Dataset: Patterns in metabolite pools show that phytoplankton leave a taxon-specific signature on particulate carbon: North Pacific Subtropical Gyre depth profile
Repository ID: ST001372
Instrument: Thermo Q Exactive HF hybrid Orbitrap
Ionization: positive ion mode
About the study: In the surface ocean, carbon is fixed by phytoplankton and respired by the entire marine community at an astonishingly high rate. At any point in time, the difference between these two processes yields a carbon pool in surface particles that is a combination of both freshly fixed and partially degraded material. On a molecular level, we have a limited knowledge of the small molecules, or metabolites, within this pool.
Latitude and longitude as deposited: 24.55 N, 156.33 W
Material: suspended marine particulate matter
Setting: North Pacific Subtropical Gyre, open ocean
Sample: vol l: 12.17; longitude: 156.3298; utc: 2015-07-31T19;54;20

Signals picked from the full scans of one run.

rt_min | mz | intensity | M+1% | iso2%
7.45 | 227.935 | 1.2e5 | - | -
7.45 | 133.530 | 1.2e5 | - | -
7.45 | 334.353 | 1.2e5 | - | -
7.45 | 265.886 | 1.1e5 | - | -
7.45 | 273.894 | 1.1e5 | - | -
7.45 | 611.740 | 1.1e5 | - | -
7.45 | 111.541 | 1.1e5 | - | -
7.45 | 214.983 | 1.1e5 | - | -
7.45 | 534.828 | 1.1e5 | - | -
7.45 | 132.035 | 1.1e5 | - | -
7.45 | 197.993 | 1.1e5 | - | -
7.45 | 251.950 | 1.0e5 | - | -
7.45 | 293.999 | 1.0e5 | - | -
7.45 | 99.014 | 1.0e5 | - | -
7.45 | 183.986 | 9.9e4 | - | -
7.45 | 209.013 | 9.9e4 | - | -
7.45 | 194.022 | 9.9e4 | - | -
7.45 | 271.411 | 9.7e4 | - | -
7.45 | 179.014 | 9.7e4 | - | -
7.45 | 114.559 | 9.4e4 | - | -
7.45 | 285.400 | 9.2e4 | - | -
7.45 | 288.919 | 9.0e4 | - | -
7.45 | 103.032 | 9.0e4 | - | -
7.45 | 168.010 | 9.0e4 | - | -
7.45 | 299.913 | 8.8e4 | - | -
7.45 | 189.959 | 8.8e4 | - | -
7.45 | 157.029 | 8.7e4 | - | -
7.45 | 211.004 | 8.4e4 | - | -
7.45 | 189.980 | 8.3e4 | - | -
7.45 | 299.889 | 8.1e4 | - | -
7.45 | 90.009 | 8.0e4 | - | -
7.45 | 133.033 | 7.9e4 | - | -
7.45 | 234.947 | 7.9e4 | - | -
7.45 | 205.017 | 7.5e4 | - | -
7.45 | 339.069 | 7.5e4 | - | -
7.45 | 222.657 | 7.4e4 | - | -
7.45 | 317.900 | 7.3e4 | - | -
7.45 | 178.123 | 7.2e4 | - | -
7.45 | 176.554 | 7.2e4 | - | -
7.45 | 124.544 | 7.1e4 | - | -
7.45 | 118.123 | 7.0e4 | - | -
7.45 | 157.989 | 6.9e4 | - | -
7.45 | 248.902 | 6.8e4 | - | -
7.45 | 303.076 | 6.6e4 | - | -
7.45 | 122.072 | 6.5e4 | - | -
7.45 | 214.943 | 6.5e4 | - | -
7.45 | 200.988 | 6.5e4 | - | -
7.45 | 125.082 | 6.3e4 | - | -
7.45 | 132.102 | 6.2e4 | - | -
7.45 | 168.484 | 6.1e4 | - | -
7.45 | 156.966 | 6.1e4 | - | -
7.45 | 147.971 | 6.0e4 | - | -
7.45 | 159.987 | 5.8e4 | - | -
7.45 | 135.992 | 5.6e4 | - | -
7.45 | 91.028 | 5.5e4 | - | -
7.45 | 148.977 | 5.4e4 | - | -
7.45 | 250.397 | 5.3e4 | - | -
7.45 | 148.959 | 5.2e4 | - | -
7.45 | 250.051 | 5.2e4 | - | -
7.45 | 323.883 | 5.1e4 | - | -
7.45 | 171.063 | 4.9e4 | - | -
7.45 | 513.808 | 4.9e4 | - | -
7.45 | 144.102 | 4.5e4 | - | -
7.45 | 267.385 | 4.5e4 | - | -
7.45 | 287.898 | 4.4e4 | - | -
7.45 | 170.978 | 4.3e4 | - | -
7.46 | 176.972 | 6.1e4 | - | -
7.46 | 201.073 | 3.3e4 | - | -
7.46 | 340.090 | 3.1e4 | - | -
7.47 | 316.227 | 9.7e4 | 21 | -
7.48 | 228.232 | 6.2e4 | - | -
7.48 | 201.131 | 4.5e4 | - | -
7.48 | 200.201 | 3.9e4 | - | -
7.48 | 256.264 | 3.4e4 | - | -
7.48 | 419.316 | 3.0e4 | - | -
7.49 | 276.217 | 3.0e4 | - | -
7.50 | 220.079 | 1.6e5 | - | -
7.50 | 281.172 | 4.9e4 | - | -
7.50 | 165.164 | 4.7e4 | - | -
7.51 | 199.566 | 3.1e5 | 12 | -
7.51 | 201.185 | 1.6e5 | 15 | -
7.51 | 260.113 | 1.3e5 | 10 | -
7.51 | 300.106 | 7.9e4 | - | -
7.51 | 207.552 | 7.0e4 | - | -
7.51 | 183.175 | 4.3e4 | - | -
7.51 | 362.076 | 4.3e4 | - | -
7.51 | 285.594 | 3.1e4 | - | -
7.51 | 286.157 | 6.1e4 | - | -
7.53 | 306.243 | 3.4e4 | - | -
7.54 | 237.185 | 4.5e4 | - | -
7.54 | 330.180 | 2.9e4 | - | -
7.55 | 158.154 | 2.9e5 | 9 | -
7.56 | 111.021 | 2.1e5 | - | -
7.57 | 145.035 | 1.6e5 | - | -
7.57 | 398.254 | 5.4e4 | - | -
7.57 | 335.185 | 4.0e4 | - | -
7.57 | 370.223 | 3.4e4 | - | -
7.57 | 353.196 | 3.1e4 | - | -
7.58 | 573.252 | 2.1e5 | 29 | -
7.59 | 568.297 | 2.8e5 | 31 | 5
7.59 | 111.021 | 2.0e5 | - | -
7.59 | 551.270 | 8.0e4 | 29 | -
7.60 | 156.991 | 1.0e5 | - | -
7.60 | 172.170 | 3.6e4 | - | -
7.62 | 91.030 | 4.0e4 | - | -
7.62 | 111.021 | 2.1e5 | - | -
7.64 | 156.991 | 9.7e4 | - | -
7.64 | 434.294 | 3.2e4 | 29 | -
7.65 | 198.185 | 2.6e5 | 12 | -
7.68 | 197.154 | 2.9e4 | - | -
7.68 | 417.227 | 4.4e5 | 25 | 3
7.68 | 199.988 | 2.6e5 | - | -
7.68 | 353.211 | 2.1e5 | 25 | -
7.68 | 371.222 | 1.8e5 | 24 | -
7.68 | 399.217 | 1.3e5 | 29 | -
7.68 | 269.117 | 6.9e4 | 27 | -
7.68 | 373.238 | 4.7e4 | - | -
7.68 | 289.631 | 3.5e4 | - | -
7.70 | 91.030 | 3.8e4 | - | -
7.71 | 199.988 | 2.7e5 | - | -
7.71 | 302.233 | 5.4e4 | - | -
7.71 | 227.201 | 4.8e4 | - | -
7.72 | 382.244 | 4.1e4 | - | -
7.72 | 316.227 | 1.3e5 | 20 | -
7.73 | 195.550 | 4.7e4 | - | -
7.74 | 278.027 | 4.0e5 | 10 | 5
7.74 | 274.090 | 3.2e5 | 26 | -
7.74 | 208.575 | 2.8e5 | 20 | -
7.74 | 111.021 | 1.9e5 | - | -
7.74 | 293.999 | 1.3e5 | 11 | -
7.74 | 167.549 | 9.6e4 | 18 | -
7.74 | 176.554 | 9.4e4 | - | -
7.74 | 339.069 | 9.2e4 | 13 | -
7.74 | 189.060 | 7.6e4 | 14 | -
7.74 | 370.067 | 6.2e4 | 20 | 35
7.74 | 253.576 | 4.1e4 | 26 | -
7.74 | 282.076 | 4.0e4 | - | -
7.74 | 196.048 | 4.2e5 | 17 | -
7.74 | 319.054 | 2.0e5 | 13 | 7
7.74 | 180.073 | 1.5e5 | 13 | -
7.74 | 450.249 | 1.2e5 | 26 | -
7.74 | 433.222 | 1.0e5 | 27 | -
7.74 | 415.212 | 7.0e4 | 28 | -
7.74 | 262.050 | 4.8e4 | - | -
7.74 | 455.204 | 3.8e4 | - | -
7.74 | 190.058 | 3.7e4 | - | -
7.74 | 275.088 | 3.1e4 | - | -
7.74 | 478.280 | 3.0e4 | 31 | -
7.75 | 266.101 | 3.4e4 | 32 | -
7.76 | 361.165 | 4.0e4 | - | -
7.76 | 289.143 | 1.1e5 | 18 | -
7.76 | 331.259 | 3.4e4 | - | -
7.78 | 156.991 | 9.1e4 | - | -
7.79 | 185.154 | 3.0e4 | - | -
7.81 | 113.060 | 2.2e5 | 6 | -
7.81 | 304.176 | 1.9e5 | 13 | -
7.81 | 293.157 | 1.3e5 | 12 | -
7.81 | 332.207 | 9.7e4 | 18 | -
7.81 | 287.149 | 3.8e4 | - | -
7.82 | 217.162 | 3.8e4 | - | -
7.82 | 276.015 | 3.1e4 | - | -
7.84 | 365.196 | 3.5e4 | - | -
7.84 | 199.988 | 2.9e5 | 5 | -
7.84 | 111.021 | 2.3e5 | - | -
7.84 | 201.185 | 9.7e4 | 14 | -
7.84 | 406.223 | 3.3e4 | - | -
7.85 | 141.047 | 7.5e4 | - | -
7.85 | 225.055 | 3.8e4 | - | -
7.86 | 216.095 | 3.8e4 | - | -
7.87 | 156.991 | 9.3e4 | - | -
7.90 | 433.223 | 7.9e4 | 24 | -
7.90 | 331.154 | 3.7e4 | - | -
7.90 | 299.183 | 3.5e4 | - | -
7.90 | 171.138 | 2.9e4 | - | -
7.90 | 199.988 | 2.8e5 | 6 | -
7.90 | 322.243 | 5.9e4 | 20 | -
7.90 | 195.138 | 5.4e4 | - | -
7.90 | 375.291 | 2.9e4 | - | -
7.91 | 300.217 | 1.1e5 | 18 | -
7.91 | 272.186 | 6.1e4 | - | -
7.91 | 314.233 | 5.5e4 | 17 | -
7.91 | 304.232 | 3.0e4 | - | -
7.92 | 156.991 | 9.4e4 | - | -
7.92 | 113.060 | 1.3e5 | - | -
7.92 | 183.175 | 5.9e4 | - | -
7.92 | 260.122 | 3.8e4 | - | -
7.93 | 353.157 | 2.1e5 | 20 | -
7.93 | 266.173 | 1.9e5 | 14 | -
7.93 | 348.202 | 1.8e5 | 16 | -
7.93 | 198.185 | 1.7e5 | 10 | -
7.93 | 289.249 | 1.6e5 | 18 | -
7.93 | 180.175 | 8.4e4 | - | -
7.93 | 250.199 | 7.0e4 | - | -
7.93 | 163.148 | 3.8e4 | - | -
7.93 | 376.233 | 3.7e4 | - | -
7.93 | 181.159 | 3.1e4 | - | -
7.94 | 470.333 | 5.3e4 | 26 | -
7.94 | 358.175 | 1.3e5 | 19 | -
7.94 | 236.086 | 1.0e5 | 23 | -
7.94 | 156.991 | 9.2e4 | - | -
